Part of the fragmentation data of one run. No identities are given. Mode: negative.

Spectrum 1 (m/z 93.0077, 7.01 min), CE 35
52.0108 <100>  55.6932 <71>  58.9562 <81>  61.9776 <76>  69.1990 <82>  87.7483 <88>

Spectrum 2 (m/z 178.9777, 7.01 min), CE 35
75.9102 <29>  85.0602 <29>  87.0179 <27>  90.9976 <100>  107.1122 <30>  122.9591 <30>  134.9874 <86>  152.9397 <28>

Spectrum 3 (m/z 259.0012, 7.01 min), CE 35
58.9585 <13>  61.9879 <21>  82.9919 <9>  82.9995 <9>  102.9485 <100>  135.8790 <9>  146.9383 <75>  153.1253 <12>  154.9922 <49>  174.9984 <25>  191.8056 <9>  191.9453 <11>  202.8659 <11>  221.8420 <22>  250.9508 <11>

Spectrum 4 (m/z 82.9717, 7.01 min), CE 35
50.9746 <96>  64.4128 <88>  65.1648 <92>  67.2409 <92>  67.3026 <100>

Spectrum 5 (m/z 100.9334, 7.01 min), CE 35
53.3210 <91>  59.6182 <100>  70.2861 <84>  76.6982 <99>  79.5231 <91>  83.9243 <94>  98.2714 <98>

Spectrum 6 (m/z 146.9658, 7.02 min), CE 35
61.9881 <100>

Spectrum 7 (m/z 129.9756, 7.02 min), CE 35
51.0043 <1>  61.9881 <100>  74.9396 <1>  91.8949 <1>

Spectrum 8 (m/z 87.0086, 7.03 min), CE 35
60.1372 <69>  80.5713 <55>  82.7372 <61>  87.0083 <100>

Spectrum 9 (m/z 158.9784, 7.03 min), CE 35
53.3605 <11>  57.7134 <11>  60.1724 <11>  78.3189 <10>  85.3804 <11>  89.3352 <10>  102.9884 <96>  130.9834 <100>  135.1297 <11>

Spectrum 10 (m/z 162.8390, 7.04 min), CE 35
61.9879 <100>  108.9501 <47>  118.9921 <73>  162.8388 <89>

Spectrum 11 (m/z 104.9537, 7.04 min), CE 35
69.2630 <100>  70.5138 <80>  86.4073 <84>  99.3959 <79>

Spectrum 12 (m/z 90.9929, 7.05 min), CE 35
56.0797 <100>  67.9537 <99>  77.5716 <77>  85.6420 <86>

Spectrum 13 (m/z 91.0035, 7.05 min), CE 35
50.6073 <86>  53.6857 <94>  56.3208 <89>  58.2769 <78>  60.6507 <88>  60.7410 <86>  62.9739 <100>  72.9209 <100>  76.6137 <87>  79.1496 <85>

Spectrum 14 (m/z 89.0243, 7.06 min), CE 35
58.6406 <13>  59.0134 <16>  66.8146 <15>  71.3428 <14>  89.0242 <100>

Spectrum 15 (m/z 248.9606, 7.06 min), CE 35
52.0151 <5>  77.0360 <5>  84.8904 <5>  92.9196 <11>  112.9854 <100>  136.9097 <10>

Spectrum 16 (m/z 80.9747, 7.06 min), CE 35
56.3372 <100>  68.3510 <93>

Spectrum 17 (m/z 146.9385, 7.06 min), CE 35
61.9881 <100>

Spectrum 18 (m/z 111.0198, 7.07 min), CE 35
50.0721 <73>  59.7396 <67>  85.0214 <70>  90.1995 <76>  103.7085 <80>  111.0195 <100>

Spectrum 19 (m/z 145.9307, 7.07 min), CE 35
53.8642 <25>  57.1847 <23>  61.5097 <21>  61.9880 <100>  63.9932 <31>  76.7445 <23>  77.7982 <23>  82.7679 <22>

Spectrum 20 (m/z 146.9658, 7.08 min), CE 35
61.9881 <100>

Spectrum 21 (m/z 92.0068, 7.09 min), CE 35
53.2061 <96>  54.1946 <95>  55.2401 <100>  58.2783 <81>  58.6334 <84>  58.6807 <86>  68.1997 <83>  71.5032 <84>  75.9472 <81>

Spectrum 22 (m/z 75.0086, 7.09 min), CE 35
54.6515 <18>  55.5247 <15>  56.7654 <17>  58.9661 <18>  59.2098 <16>  59.8469 <17>  75.0085 <100>

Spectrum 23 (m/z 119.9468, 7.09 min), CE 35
51.5906 <5>  53.7786 <5>  54.1832 <6>  55.1204 <6>  55.8122 <6>  57.1659 <5>  61.9881 <100>  67.2330 <6>  68.3122 <6>  69.3097 <5>  69.4841 <5>  87.3912 <5>  88.3468 <5>  89.2236 <5>  107.8093 <5>

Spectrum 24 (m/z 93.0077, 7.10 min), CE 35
53.8480 <79>  55.5720 <82>  56.2917 <88>  61.3647 <86>  77.1371 <100>  77.4105 <78>  89.4899 <85>

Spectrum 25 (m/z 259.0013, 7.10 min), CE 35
58.9586 <31>  61.9880 <27>  102.9485 <100>  146.9385 <96>  154.9921 <49>  174.9985 <35>  221.8422 <15>

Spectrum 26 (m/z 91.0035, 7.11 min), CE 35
55.3203 <100>  55.3504 <100>  84.5338 <100>

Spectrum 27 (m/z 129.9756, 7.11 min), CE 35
57.5426 <1>  61.9881 <100>  69.4155 <1>  76.6749 <1>  81.4097 <1>  82.8131 <1>  83.5948 <1>  100.1252 <1>

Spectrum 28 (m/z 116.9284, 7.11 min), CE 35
54.9740 <5>  69.9052 <6>  73.0290 <22>  92.0292 <4>  99.9255 <100>  116.9282 <77>

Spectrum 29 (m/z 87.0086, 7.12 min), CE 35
51.3452 <100>  55.3035 <97>  57.9225 <95>  61.6761 <95>  77.1927 <94>  78.9320 <92>  85.0033 <89>

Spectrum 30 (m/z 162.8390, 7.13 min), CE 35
53.0068 <42>  61.9880 <88>  91.8883 <44>  161.1077 <41>  162.8388 <100>

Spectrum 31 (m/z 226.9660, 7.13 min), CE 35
92.9956 <85>  102.9882 <42>  109.9165 <16>  130.9833 <100>  142.9923 <88>  158.9780 <48>  162.9982 <52>  164.8541 <14>

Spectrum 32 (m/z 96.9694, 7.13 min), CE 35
78.9588 <100>  79.9570 <39>  81.8768 <9>

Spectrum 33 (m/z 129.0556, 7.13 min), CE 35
52.0764 <86>  58.9387 <86>  61.9880 <100>  112.0581 <98>

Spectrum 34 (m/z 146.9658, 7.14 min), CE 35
61.9881 <100>

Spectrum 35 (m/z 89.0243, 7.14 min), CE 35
51.7139 <13>  52.1690 <14>  52.1751 <15>  64.9632 <12>  80.7967 <16>  81.3285 <15>  89.0242 <100>

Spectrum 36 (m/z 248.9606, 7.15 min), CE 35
51.9597 <5>  57.0368 <6>  61.9881 <5>  80.9780 <6>  92.9196 <7>  112.9853 <100>  127.0502 <7>  141.0674 <6>  154.1129 <6>  157.1463 <6>  198.0566 <6>

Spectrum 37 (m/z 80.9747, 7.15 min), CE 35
54.4764 <92>  55.9918 <85>  59.3734 <89>  77.0890 <100>

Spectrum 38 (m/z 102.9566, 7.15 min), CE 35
58.8694 <100>  59.0135 <93>  64.6108 <86>  72.8354 <99>  75.8378 <95>  78.2049 <92>  79.9446 <88>  90.8019 <98>  99.0564 <85>

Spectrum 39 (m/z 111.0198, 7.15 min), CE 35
51.9894 <52>  61.4950 <47>  65.8769 <53>  77.4217 <53>  80.3281 <44>  85.4185 <54>  86.5589 <48>  93.6757 <55>  105.4719 <49>  111.0195 <100>

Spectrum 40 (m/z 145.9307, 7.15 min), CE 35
51.3241 <27>  52.4987 <25>  59.4556 <30>  61.9879 <100>  70.4371 <29>  74.4936 <29>  78.3674 <28>  91.4766 <31>  111.0546 <25>  116.6546 <26>  117.9534 <28>

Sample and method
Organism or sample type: Vibrio cholerae
Acquired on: Thermo Fusion Orbitrap
Study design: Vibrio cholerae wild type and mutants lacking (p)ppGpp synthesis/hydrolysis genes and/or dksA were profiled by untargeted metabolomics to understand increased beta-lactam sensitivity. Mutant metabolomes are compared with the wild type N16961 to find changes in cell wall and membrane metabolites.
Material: bacterial cells
Method: rp neg
Strain: N16961 background
Sample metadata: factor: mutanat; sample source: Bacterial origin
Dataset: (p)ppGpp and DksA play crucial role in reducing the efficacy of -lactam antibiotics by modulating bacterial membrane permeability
